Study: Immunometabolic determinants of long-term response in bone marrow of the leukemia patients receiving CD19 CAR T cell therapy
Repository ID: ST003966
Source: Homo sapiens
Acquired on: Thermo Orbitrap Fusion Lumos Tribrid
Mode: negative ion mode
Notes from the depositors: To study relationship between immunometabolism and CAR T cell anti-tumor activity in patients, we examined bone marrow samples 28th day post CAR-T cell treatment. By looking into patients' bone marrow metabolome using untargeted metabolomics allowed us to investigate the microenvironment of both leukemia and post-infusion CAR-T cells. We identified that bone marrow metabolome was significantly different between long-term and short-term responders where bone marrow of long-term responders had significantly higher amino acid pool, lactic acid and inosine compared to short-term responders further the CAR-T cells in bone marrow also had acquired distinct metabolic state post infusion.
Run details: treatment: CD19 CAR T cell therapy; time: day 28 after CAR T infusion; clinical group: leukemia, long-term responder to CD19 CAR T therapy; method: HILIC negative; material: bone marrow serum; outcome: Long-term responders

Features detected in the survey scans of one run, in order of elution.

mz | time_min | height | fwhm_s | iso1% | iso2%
423.2392 | 1.65 | 1.4e5 | 9 | - | -
173.0204 | 1.65 | 1.4e5 | 3 | - | -
251.9666 | 1.65 | 1.2e5 | 6 | - | -
167.0826 | 1.65 | 1.2e5 | 7 | - | -
94.9950 | 1.65 | 1.1e5 | 56 | - | -
253.9646 | 1.65 | 1.0e5 | 6 | - | -
279.9614 | 1.65 | 9.9e4 | 7 | - | -
192.0666 | 1.65 | 9.5e4 | 4 | - | -
669.3900 | 1.66 | 3.9e5 | 7 | 41 | -
485.7441 | 1.66 | 2.7e5 | 11 | - | -
530.3025 | 1.66 | 2.7e5 | 38 | - | -
532.3000 | 1.66 | 1.2e5 | 30 | - | -
472.7312 | 1.66 | 1.1e5 | 14 | - | -
297.0745 | 1.66 | 8.4e4 | 7 | - | -
172.0880 | 1.67 | 5.2e5 | 8 | - | -
263.0231 | 1.68 | 5.0e5 | 10 | - | -
326.1011 | 1.69 | 1.9e5 | 6 | - | -
144.0747 | 1.69 | 1.2e5 | 23 | - | -
329.0701 | 1.69 | 9.0e4 | 14 | - | -
254.1480 | 1.69 | 8.4e4 | 12 | - | -
256.0591 | 1.69 | 4.0e5 | 6 | - | -
495.3333 | 1.70 | 1.1e5 | 5 | - | -
100.9336 | 1.70 | 9.5e4 | 24 | - | -
231.1350 | 1.71 | 1.1e5 | 5 | - | -
155.0018 | 1.72 | 1.1e6 | 23 | - | -
143.0713 | 1.73 | 1.4e6 | 25 | - | -
91.0553 | 1.73 | 1.7e5 | 10 | - | -
166.9937 | 1.73 | 9.5e4 | 11 | - | -
531.3053 | 1.73 | 8.8e4 | 31 | - | -
303.2330 | 1.73 | 8.2e4 | 15 | - | -
129.0525 | 1.74 | 3.7e5 | 5 | - | -
445.1906 | 1.74 | 1.9e5 | 24 | - | -
507.2239 | 1.74 | 1.5e5 | 17 | - | -
231.1602 | 1.74 | 8.7e4 | 26 | - | -
141.0458 | 1.74 | 7.8e4 | 12 | - | -
327.2179 | 1.75 | 3.2e5 | 27 | - | -
167.1077 | 1.75 | 9.6e4 | 16 | - | -
225.0768 | 1.76 | 2.1e5 | 8 | - | -
160.9372 | 1.77 | 2.5e5 | 9 | - | -
271.0936 | 1.77 | 1.9e5 | 7 | - | -
141.1284 | 1.77 | 8.1e4 | 5 | - | -
125.0356 | 1.78 | 5.6e5 | 8 | - | -
212.1292 | 1.78 | 5.0e5 | 6 | - | -
315.1636 | 1.78 | 2.0e5 | 10 | - | -
214.1448 | 1.78 | 1.2e5 | 11 | - | -
155.0615 | 1.79 | 6.0e5 | 23 | - | -
178.2976 | 1.79 | 2.3e5 | 6 | - | -
169.0407 | 1.79 | 1.2e5 | 27 | - | -
259.1915 | 1.79 | 1.2e5 | 17 | - | -
160.9432 | 1.81 | 1.9e5 | 75 | - | -
327.1910 | 1.81 | 7.8e4 | 5 | - | -
331.0607 | 1.82 | 1.3e6 | 7 | 11 | -
156.9446 | 1.82 | 6.6e5 | 84 | - | -
194.9058 | 1.82 | 4.6e5 | 2 | - | -
355.1585 | 1.82 | 3.3e5 | 11 | - | -
394.0563 | 1.82 | 2.4e5 | 6 | - | -
216.8537 | 1.82 | 2.0e5 | 17 | - | -
461.1241 | 1.82 | 1.9e5 | 7 | - | -
351.2543 | 1.82 | 1.8e5 | 13 | - | -
196.9944 | 1.82 | 1.2e5 | 5 | - | -
168.0567 | 1.82 | 9.6e4 | 35 | - | -
363.2176 | 1.82 | 8.9e4 | 14 | - | -
303.1587 | 1.82 | 8.9e4 | 25 | - | -
112.9992 | 1.82 | 8.6e4 | 10 | - | -
365.2686 | 1.82 | 8.1e4 | 9 | - | -
295.2278 | 1.82 | 7.8e4 | 10 | - | -
95.9522 | 1.83 | 1.3e5 | 10 | - | -
239.0855 | 1.84 | 2.1e5 | 16 | - | -
367.0373 | 1.84 | 1.6e5 | 8 | - | -
99.9258 | 1.85 | 8.0e5 | 75 | - | -
83.0251 | 1.85 | 1.8e5 | 18 | - | -
268.9973 | 1.86 | 3.4e5 | 11 | - | -
159.9427 | 1.86 | 2.6e5 | 73 | - | -
163.0401 | 1.86 | 2.1e5 | 24 | - | -
257.2395 | 1.86 | 7.7e4 | 5 | - | -
158.9467 | 1.87 | 1.5e5 | 46 | - | -
132.0454 | 1.87 | 1.2e5 | 25 | - | -
290.1762 | 1.87 | 9.6e4 | 40 | - | -
211.0723 | 1.88 | 5.1e5 | 9 | - | -
160.9373 | 1.88 | 3.1e5 | 10 | - | -
161.0455 | 1.88 | 1.6e5 | 21 | - | -
605.4070 | 1.88 | 1.4e5 | 24 | - | -
317.0994 | 1.88 | 1.2e5 | 8 | - | -
285.8878 | 1.88 | 1.2e5 | 37 | - | -
315.2178 | 1.88 | 9.3e4 | 21 | - | -
157.1234 | 1.88 | 8.0e4 | 11 | - | -
151.0513 | 1.89 | 7.9e5 | 10 | 11 | -
291.1601 | 1.89 | 4.5e5 | 11 | - | -
279.0990 | 1.89 | 2.9e5 | 31 | - | -
367.2490 | 1.89 | 1.8e5 | 34 | - | -
450.3311 | 1.89 | 1.6e5 | 9 | - | -
173.0720 | 1.89 | 1.5e5 | 43 | - | -
167.0826 | 1.89 | 9.3e4 | 11 | - | -
329.1525 | 1.89 | 7.9e4 | 8 | - | -
114.9492 | 1.90 | 2.9e5 | 75 | - | -
612.2622 | 1.90 | 1.6e5 | 26 | - | -
293.0547 | 1.90 | 9.3e4 | 15 | - | -
211.0472 | 1.91 | 3.0e5 | 7 | - | -
387.1412 | 1.91 | 1.3e5 | 14 | - | -
147.0299 | 1.91 | 1.1e5 | 37 | - | -
269.1394 | 1.92 | 2.0e5 | 9 | - | -
327.2541 | 1.92 | 1.7e5 | 15 | - | -
165.0557 | 1.92 | 5.1e5 | 13 | - | -
317.1757 | 1.92 | 8.6e4 | 9 | - | -
342.2370 | 1.92 | 8.3e4 | 16 | - | -
277.1429 | 1.93 | 1.8e5 | 14 | - | -
245.1143 | 1.93 | 1.8e5 | 12 | - | -
132.9234 | 1.93 | 1.1e5 | 53 | - | -
237.1497 | 1.93 | 8.7e4 | 13 | - | -
219.0775 | 1.94 | 5.4e5 | 50 | 13 | -
268.9735 | 1.94 | 1.1e5 | 26 | - | -
281.1146 | 1.95 | 9.8e4 | 9 | - | -
341.2334 | 1.96 | 3.0e5 | 21 | - | -
257.0779 | 1.96 | 2.7e5 | 13 | - | -
287.2228 | 1.96 | 1.4e5 | 11 | - | -
160.9372 | 1.97 | 2.5e5 | 2 | - | -
171.0564 | 1.98 | 4.6e5 | 30 | - | -
223.1340 | 1.98 | 4.6e5 | 14 | 14 | -
148.9732 | 1.98 | 1.7e5 | 15 | - | -
389.0914 | 1.99 | 5.8e5 | 11 | - | -
211.0588 | 2.00 | 8.9e5 | 38 | - | -
164.0353 | 2.00 | 2.5e5 | 38 | - | -
129.0612 | 2.01 | 1.1e6 | 17 | - | -
243.1238 | 2.01 | 3.1e5 | 9 | - | -
157.0077 | 2.01 | 2.3e5 | 7 | - | -
301.1480 | 2.01 | 2.1e5 | 12 | - | -
423.2392 | 2.01 | 9.4e4 | 15 | - | -
626.3957 | 2.01 | 8.4e4 | 21 | - | -
349.1406 | 2.01 | 7.9e4 | 12 | - | -
349.2019 | 2.01 | 7.8e4 | 23 | - | -
335.0987 | 2.01 | 7.8e4 | 14 | - | -
222.9918 | 2.02 | 1.2e6 | 13 | - | -
243.1602 | 2.02 | 1.0e6 | 25 | 17 | -
101.0608 | 2.02 | 8.3e5 | 20 | 6 | -
218.9969 | 2.02 | 2.8e5 | 15 | - | -
297.0746 | 2.02 | 1.6e5 | 14 | - | -
187.0145 | 2.02 | 1.5e5 | 37 | - | -
390.0948 | 2.02 | 1.2e5 | 13 | - | -
172.0404 | 2.03 | 6.4e5 | 42 | - | -
85.0659 | 2.03 | 2.7e5 | 18 | - | -
160.9373 | 2.03 | 2.7e5 | 6 | - | -
228.9808 | 2.03 | 2.5e5 | 47 | - | -
303.0721 | 2.04 | 1.4e5 | 15 | - | -
100.9259 | 2.04 | 1.1e5 | 52 | - | -
212.0621 | 2.04 | 9.5e4 | 34 | - | -
296.0205 | 2.04 | 8.8e4 | 18 | - | -
123.9020 | 2.05 | 1.3e5 | 23 | - | -
315.9589 | 2.05 | 1.1e5 | 18 | - | -
422.2555 | 2.05 | 9.3e4 | 10 | - | -
271.9993 | 2.05 | 8.1e4 | 13 | - | -
213.0324 | 2.06 | 6.9e5 | 9 | - | -
173.0440 | 2.06 | 8.2e4 | 17 | - | -
194.9886 | 2.07 | 9.9e4 | 25 | - | -
265.0305 | 2.07 | 8.6e4 | 14 | - | -
248.9603 | 2.07 | 8.1e4 | 6 | - | -
201.0101 | 2.08 | 4.2e5 | 17 | - | -
215.0294 | 2.08 | 2.1e5 | 8 | - | -
318.0832 | 2.08 | 7.9e4 | 15 | - | -
207.0510 | 2.09 | 1.0e5 | 26 | - | -
368.0787 | 2.09 | 9.3e4 | 13 | - | -
307.1036 | 2.10 | 4.7e5 | 10 | 14 | -
218.0293 | 2.10 | 2.8e5 | 16 | - | -
199.1088 | 2.10 | 1.2e5 | 10 | - | -
267.0850 | 2.11 | 3.0e5 | 28 | - | -
129.0691 | 2.11 | 1.2e5 | 12 | - | -
178.2984 | 2.11 | 1.5e5 | 6 | - | -
180.0302 | 2.12 | 1.1e5 | 32 | - | -
610.3737 | 2.16 | 2.0e5 | 12 | - | -
450.3311 | 2.16 | 1.0e5 | 11 | - | -
338.2702 | 2.16 | 9.4e4 | 8 | - | -
190.0510 | 2.17 | 1.5e5 | 47 | - | -
257.9473 | 2.17 | 9.6e4 | 45 | - | -
102.0097 | 2.18 | 1.6e5 | 15 | - | -
147.9465 | 2.18 | 1.2e5 | 33 | - | -
289.9924 | 2.20 | 4.5e5 | 228 | - | -
194.9058 | 2.20 | 2.6e5 | 2 | - | -
283.9993 | 2.20 | 2.3e5 | 11 | - | -
197.0432 | 2.20 | 1.9e5 | 12 | - | -
227.9731 | 2.21 | 2.4e5 | 85 | - | -
215.0142 | 2.21 | 1.8e5 | 13 | - | -
431.2110 | 2.21 | 1.4e5 | 19 | - | -
119.9760 | 2.22 | 8.5e5 | 40 | - | -
472.7307 | 2.22 | 8.0e4 | 7 | - | -
407.2806 | 2.23 | 1.4e6 | 12 | - | -
285.9998 | 2.23 | 1.2e6 | 235 | - | -
136.8917 | 2.23 | 6.5e5 | 10 | - | -
118.9268 | 2.23 | 4.1e5 | 54 | - | -
135.8947 | 2.23 | 2.7e5 | 9 | - | -
158.9496 | 2.23 | 2.7e5 | 5 | - | -
263.9498 | 2.23 | 2.3e5 | 42 | - | -
212.9108 | 2.23 | 1.6e5 | 11 | - | -
178.8152 | 2.23 | 1.2e5 | 11 | - | -
223.9959 | 2.23 | 1.0e5 | 20 | - | -
132.9002 | 2.23 | 1.0e5 | 17 | - | -
602.8447 | 2.23 | 9.6e4 | 8 | - | -
142.0203 | 2.23 | 8.2e4 | 7 | - | -
146.9083 | 2.23 | 8.2e4 | 14 | - | -
213.0171 | 2.24 | 4.8e5 | 14 | - | -
281.9594 | 2.24 | 1.7e5 | 16 | - | -
341.1429 | 2.24 | 1.4e5 | 19 | - | -
241.0833 | 2.24 | 8.4e4 | 12 | - | -
467.3018 | 2.25 | 2.1e5 | 12 | 35 | -
343.2491 | 2.25 | 9.8e4 | 15 | - | -
315.1461 | 2.26 | 1.2e5 | 30 | - | -
471.7286 | 2.27 | 4.6e5 | 21 | - | -
408.2840 | 2.28 | 3.9e5 | 11 | - | -
267.9462 | 2.28 | 1.5e5 | 18 | - | -
265.5651 | 2.28 | 1.1e5 | 16 | - | -
209.1547 | 2.28 | 1.0e5 | 18 | - | -
159.0663 | 2.28 | 9.5e4 | 22 | - | -
555.3502 | 2.29 | 1.1e6 | 25 | - | -
279.9615 | 2.29 | 1.8e5 | 17 | - | -
199.0070 | 2.29 | 1.3e5 | 19 | - | -
284.0832 | 2.29 | 1.0e5 | 46 | - | -
113.0972 | 2.29 | 9.9e4 | 13 | - | -
200.0023 | 2.29 | 8.9e4 | 25 | - | -
272.9438 | 2.29 | 8.5e4 | 5 | - | -
281.1395 | 2.30 | 3.2e5 | 11 | - | -
263.9399 | 2.30 | 3.2e5 | 17 | - | -
214.9653 | 2.30 | 1.7e5 | 14 | - | -
401.0882 | 2.30 | 1.6e5 | 7 | - | -
115.9207 | 2.30 | 1.2e5 | 51 | - | -
185.0820 | 2.30 | 1.0e5 | 64 | - | -
121.9917 | 2.30 | 8.8e4 | 14 | - | -
115.0150 | 2.30 | 5.2e5 | 9 | - | -
217.0424 | 2.30 | 4.2e5 | 17 | - | -
160.9374 | 2.30 | 3.9e5 | 47 | - | -
179.0382 | 2.30 | 3.9e5 | 25 | - | -
325.2023 | 2.30 | 3.0e5 | 24 | - | -
405.2650 | 2.30 | 2.8e5 | 12 | 26 | -
472.2302 | 2.30 | 2.4e5 | 20 | - | -
215.0019 | 2.30 | 2.1e5 | 20 | - | -
213.1132 | 2.30 | 1.5e5 | 17 | - | -
339.2184 | 2.30 | 1.2e5 | 57 | - | -
295.2279 | 2.30 | 1.2e5 | 16 | - | -
287.9754 | 2.30 | 1.1e5 | 6 | - | -
377.2335 | 2.30 | 1.1e5 | 15 | - | -
179.0714 | 2.30 | 1.0e5 | 21 | - | -
136.9912 | 2.30 | 9.4e4 | 61 | - | -
269.1395 | 2.30 | 8.0e4 | 7 | - | -
245.1031 | 2.30 | 7.8e4 | 11 | - | -
329.2335 | 2.31 | 8.0e5 | 9 | 22 | -
165.0556 | 2.31 | 5.5e5 | 14 | - | -
283.0799 | 2.31 | 4.8e5 | 58 | - | -
351.2178 | 2.31 | 1.7e5 | 28 | - | -
121.0444 | 2.31 | 1.7e5 | 18 | - | -
112.9992 | 2.31 | 1.6e5 | 12 | - | -
187.0976 | 2.31 | 1.6e5 | 16 | - | -
154.0371 | 2.31 | 1.5e5 | 13 | - | -
186.1136 | 2.31 | 1.3e5 | 20 | - | -
295.1551 | 2.31 | 1.3e5 | 9 | - | -
319.2312 | 2.31 | 1.2e5 | 22 | - | -
76.9700 | 2.31 | 1.1e5 | 56 | - | -
182.0319 | 2.31 | 1.1e5 | 20 | - | -
249.1860 | 2.31 | 1.1e5 | 25 | - | -
214.0581 | 2.31 | 1.1e5 | 7 | - | -
111.0451 | 2.31 | 1.0e5 | 7 | - | -
292.1919 | 2.31 | 9.3e4 | 42 | - | -
88.0040 | 2.31 | 7.9e4 | 12 | - | -
149.0244 | 2.32 | 3.1e5 | 40 | - | -
227.1289 | 2.32 | 2.9e5 | 16 | - | -
305.2156 | 2.32 | 2.1e5 | 18 | - | -
317.0798 | 2.32 | 2.1e5 | 19 | - | -
448.0835 | 2.32 | 1.4e5 | 18 | - | -
111.0088 | 2.32 | 1.4e5 | 21 | - | -
300.6378 | 2.32 | 1.3e5 | 10 | - | -
157.0507 | 2.32 | 1.1e5 | 26 | - | -
157.0368 | 2.32 | 1.0e5 | 16 | - | -
227.1653 | 2.32 | 1.0e5 | 25 | - | -
130.0662 | 2.32 | 9.7e4 | 6 | - | -
285.9789 | 2.32 | 9.5e4 | 10 | - | -
227.0924 | 2.32 | 9.4e4 | 14 | - | -
241.1810 | 2.32 | 9.2e4 | 21 | - | -
148.0404 | 2.33 | 9.5e5 | 26 | - | -
216.0778 | 2.33 | 9.3e5 | 23 | - | -
309.1710 | 2.33 | 8.9e5 | 19 | 21 | -
154.9478 | 2.33 | 6.6e5 | 83 | - | -
94.9807 | 2.33 | 6.4e5 | 28 | - | -
481.3135 | 2.33 | 4.2e5 | 35 | 15 | -
220.1469 | 2.33 | 4.1e5 | 25 | - | -
228.1604 | 2.33 | 3.7e5 | 17 | - | -
140.9863 | 2.33 | 3.0e5 | 14 | - | -
277.1831 | 2.33 | 2.9e5 | 19 | - | -
99.0087 | 2.33 | 2.9e5 | 20 | - | -
295.1190 | 2.33 | 2.7e5 | 17 | - | -
312.2546 | 2.33 | 2.7e5 | 8 | - | -
291.1999 | 2.33 | 2.5e5 | 25 | - | -
271.2279 | 2.33 | 2.3e5 | 15 | - | -
579.3507 | 2.33 | 2.2e5 | 24 | - | -
173.0091 | 2.33 | 2.1e5 | 14 | - | -
463.3070 | 2.33 | 2.1e5 | 21 | - | -
271.1552 | 2.33 | 1.9e5 | 16 | - | -
299.2592 | 2.33 | 1.8e5 | 14 | - | -
72.9930 | 2.33 | 1.6e5 | 21 | - | -
285.2706 | 2.33 | 1.6e5 | 14 | - | -
255.1966 | 2.33 | 1.6e5 | 16 | - | -
269.9442 | 2.33 | 1.5e5 | 18 | - | -
171.0775 | 2.33 | 1.5e5 | 22 | - | -
233.0303 | 2.33 | 1.5e5 | 42 | - | -
260.0564 | 2.33 | 1.3e5 | 22 | - | -
171.0663 | 2.33 | 1.3e5 | 13 | - | -
343.2127 | 2.33 | 1.3e5 | 12 | - | -
100.9335 | 2.33 | 1.3e5 | 20 | - | -
211.1339 | 2.33 | 1.2e5 | 14 | - | -
111.0312 | 2.33 | 1.2e5 | 20 | - | -
249.0075 | 2.33 | 1.2e5 | 14 | - | -
335.2231 | 2.33 | 1.2e5 | 18 | - | -
383.1090 | 2.33 | 1.2e5 | 13 | - | -
251.0959 | 2.33 | 1.1e5 | 16 | - | -
524.2788 | 2.33 | 1.1e5 | 20 | - | -
310.2389 | 2.33 | 1.1e5 | 6 | - | -
187.0513 | 2.33 | 1.1e5 | 43 | - | -
636.3509 | 2.33 | 1.0e5 | 13 | - | -
257.1396 | 2.33 | 1.0e5 | 7 | - | -
240.0750 | 2.33 | 9.3e4 | 14 | - | -
436.2836 | 2.33 | 9.0e4 | 5 | - | -
127.0765 | 2.33 | 7.9e4 | 9 | - | -
184.0518 | 2.33 | 7.9e4 | 8 | - | -
221.1547 | 2.34 | 1.3e6 | 45 | 16 | -
202.0510 | 2.34 | 1.3e6 | 34 | 6 | -
172.0880 | 2.34 | 1.0e6 | 25 | 12 | -
172.9580 | 2.34 | 9.2e5 | 13 | 8 | 7
163.0765 | 2.34 | 7.7e5 | 15 | 11 | -
145.0870 | 2.34 | 6.1e5 | 20 | - | -
232.9247 | 2.34 | 5.4e5 | 11 | - | -
196.9943 | 2.34 | 4.4e5 | 12 | - | -
265.1461 | 2.34 | 3.1e5 | 19 | - | -
269.0820 | 2.34 | 2.5e5 | 14 | - | -
256.9609 | 2.34 | 2.3e5 | 9 | - | -
167.0349 | 2.34 | 2.2e5 | 10 | - | -
288.0026 | 2.34 | 2.0e5 | 90 | - | -
203.1289 | 2.34 | 2.0e5 | 13 | - | -
478.2943 | 2.34 | 1.9e5 | 22 | - | -
127.9989 | 2.34 | 1.7e5 | 10 | - | -
214.1449 | 2.34 | 1.7e5 | 16 | - | -
247.0727 | 2.34 | 1.6e5 | 16 | - | -
259.1915 | 2.34 | 1.6e5 | 9 | - | -
500.2789 | 2.34 | 1.6e5 | 18 | - | -
200.1292 | 2.34 | 1.4e5 | 15 | - | -
245.1395 | 2.34 | 1.4e5 | 54 | - | -
145.0143 | 2.34 | 1.3e5 | 17 | - | -
244.1377 | 2.34 | 1.3e5 | 12 | - | -
467.1958 | 2.34 | 1.3e5 | 12 | - | -
275.1266 | 2.34 | 1.2e5 | 13 | - | -
145.0506 | 2.34 | 1.1e5 | 16 | - | -
116.0353 | 2.34 | 1.0e5 | 17 | - | -
142.9986 | 2.34 | 9.8e4 | 12 | - | -
222.1136 | 2.34 | 9.1e4 | 4 | - | -
298.2470 | 2.34 | 8.1e4 | 20 | - | -
162.0197 | 2.35 | 2.8e5 | 17 | - | -
248.0801 | 2.35 | 2.0e5 | 17 | - | -
178.2962 | 2.35 | 1.7e5 | 2 | - | -
96.9600 | 2.35 | 1.6e5 | 13 | - | -
303.1600 | 2.35 | 1.3e5 | 10 | - | -
215.1288 | 2.35 | 1.2e5 | 11 | - | -
273.1708 | 2.35 | 1.1e5 | 16 | - | -
152.0354 | 2.35 | 1.1e5 | 14 | - | -
357.2648 | 2.35 | 1.0e5 | 12 | - | -
218.0459 | 2.35 | 1.0e5 | 18 | - | -
173.9576 | 2.35 | 7.9e4 | 8 | - | -
279.6142 | 2.36 | 4.4e5 | 43 | - | -
246.5766 | 2.36 | 4.3e5 | 12 | - | -
201.1132 | 2.36 | 3.4e5 | 14 | - | -
556.3528 | 2.36 | 2.4e5 | 22 | - | -
86.0247 | 2.36 | 2.3e5 | 17 | - | -
299.1865 | 2.36 | 2.0e5 | 18 | - | -
251.1272 | 2.36 | 1.7e5 | 12 | - | -
215.0925 | 2.36 | 1.5e5 | 16 | - | -
529.2845 | 2.36 | 1.4e5 | 13 | - | -
552.3317 | 2.36 | 1.2e5 | 24 | - | -
465.3222 | 2.36 | 1.2e5 | 9 | - | -
232.9790 | 2.36 | 9.8e4 | 4 | - | -
155.0713 | 2.36 | 9.6e4 | 15 | - | -
192.1156 | 2.36 | 9.5e4 | 6 | - | -
158.9350 | 2.36 | 8.4e4 | 49 | - | -
243.9921 | 2.37 | 5.7e5 | 14 | - | -
351.1638 | 2.37 | 2.2e5 | 17 | - | -
146.0459 | 2.37 | 1.9e5 | 13 | - | -
223.0825 | 2.37 | 1.2e5 | 12 | - | -
294.6195 | 2.38 | 2.0e5 | 13 | - | -
217.0812 | 2.38 | 1.2e5 | 23 | - | -
190.9653 | 2.39 | 4.6e5 | 12 | - | -
287.6118 | 2.39 | 1.5e5 | 14 | - | -
104.0099 | 2.39 | 1.5e5 | 25 | - | -
365.2677 | 2.39 | 1.0e5 | 21 | - | -
353.2161 | 2.39 | 8.8e4 | 21 | - | -
265.1471 | 2.40 | 2.7e5 | 10 | - | -
461.3122 | 2.40 | 8.4e4 | 11 | - | -
80.9221 | 2.41 | 2.5e5 | 8 | - | -
476.2786 | 2.41 | 2.1e5 | 16 | - | -
483.7290 | 2.41 | 1.2e5 | 16 | - | -
164.0023 | 2.41 | 9.7e4 | 15 | - | -
186.1218 | 2.41 | 8.9e4 | 4 | - | -
480.3100 | 2.42 | 1.4e6 | 39 | - | -
469.2269 | 2.42 | 9.7e5 | 13 | 30 | -
232.0593 | 2.42 | 9.3e5 | 28 | 25 | -
149.0819 | 2.42 | 2.3e5 | 14 | - | -
153.0193 | 2.42 | 2.2e5 | 17 | - | -
137.0244 | 2.42 | 2.1e5 | 17 | - | -
300.1354 | 2.42 | 1.7e5 | 14 | - | -
